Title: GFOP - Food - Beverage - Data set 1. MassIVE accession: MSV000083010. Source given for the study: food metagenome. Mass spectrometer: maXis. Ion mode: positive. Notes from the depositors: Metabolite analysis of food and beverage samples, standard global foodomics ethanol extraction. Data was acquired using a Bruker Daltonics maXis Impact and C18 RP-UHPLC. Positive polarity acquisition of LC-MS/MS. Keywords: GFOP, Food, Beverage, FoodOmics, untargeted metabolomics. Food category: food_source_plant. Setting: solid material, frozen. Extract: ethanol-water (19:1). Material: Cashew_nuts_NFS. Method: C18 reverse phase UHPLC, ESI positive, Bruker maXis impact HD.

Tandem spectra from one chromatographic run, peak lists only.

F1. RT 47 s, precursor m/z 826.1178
- 622.0291,100
- 188.0704,25
- 623.0315,13
- 205.0973,13
- 189.0713,3
- 624.0323,2
- 206.0973,1
- 540.0056,1
- 146.0610,1

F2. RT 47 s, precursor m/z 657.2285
- 188.0712,100
- 205.0976,20
- 189.0750,11
- 291.0853,5
- 206.1001,4
- 146.0641,3

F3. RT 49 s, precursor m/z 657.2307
- 188.0703,100
- 205.0967,31
- 189.0726,18
- 146.0607,7
- 206.1028,7
- 291.0883,5
- 159.0919,4
- 132.0785,4

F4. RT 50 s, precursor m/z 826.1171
- 622.0297,100
- 188.0706,28
- 205.0968,15
- 623.0323,13
- 189.0746,4
- 206.1005,2
- 624.0335,2
- 146.0606,1

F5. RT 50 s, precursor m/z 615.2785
- 188.0707,100
- 139.0385,73
- 291.0851,54
- 205.0971,39
- 123.0439,20
- 292.0871,14
- 165.0561,13
- 189.0762,12
- 147.0432,10
- 146.0601,10
- 207.0673,7
- 206.1018,6
- 301.0917,5
- 140.0403,5
- 273.0784,5
- 159.0943,4
- 163.0394,4
- 144.0805,4

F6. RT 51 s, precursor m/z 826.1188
- 622.0290,100
- 188.0706,26
- 205.0966,14
- 623.0325,14
- 189.0752,4
- 624.0338,2
- 206.1007,2
- 146.0596,2
- 540.0079,2
- 203.0526,1

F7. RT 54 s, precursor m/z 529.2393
- 188.0708,100
- 205.0970,28
- 189.0741,20
- 146.0589,16
- 365.1066,7
- 527.1631,5
- 159.0927,5
- 144.0801,4
- 206.0991,3
- 347.0909,2
- 118.0642,2

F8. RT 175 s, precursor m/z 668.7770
- 622.0279,100
- 668.7762,49
- 623.0367,9
- 659.7661,8
- 633.2676,7
- 633.7569,7
- 624.2510,7
- 187.0754,6
- 636.2764,5

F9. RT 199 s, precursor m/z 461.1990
- 461.1994,100
- 169.0492,13
- 329.1605,3
- 403.1587,2
- 139.0390,2
- 182.0489,1
- 317.0819,1
- 170.0535,1
- 330.1559,1
- 211.0562,1

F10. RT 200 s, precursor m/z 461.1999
- 461.1995,100
- 169.0508,11
- 139.0371,4
- 329.1544,4

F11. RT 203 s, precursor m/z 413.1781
- 413.1797,100
- 216.1236,14
- 202.1037,8
- 159.0698,5

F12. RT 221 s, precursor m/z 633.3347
- 233.1494,100
- 129.1016,67
- 560.3043,36
- 216.1334,34
- 132.1027,32
- 185.0940,21
- 345.1790,21
- 542.2914,20
- 232.0935,20
- 86.0976,17
- 558.7795,17
- 298.1754,17
- 561.3060,16
- 317.1813,15
- 303.1670,15
- 532.3085,14
- 187.1445,13
- 559.2778,13
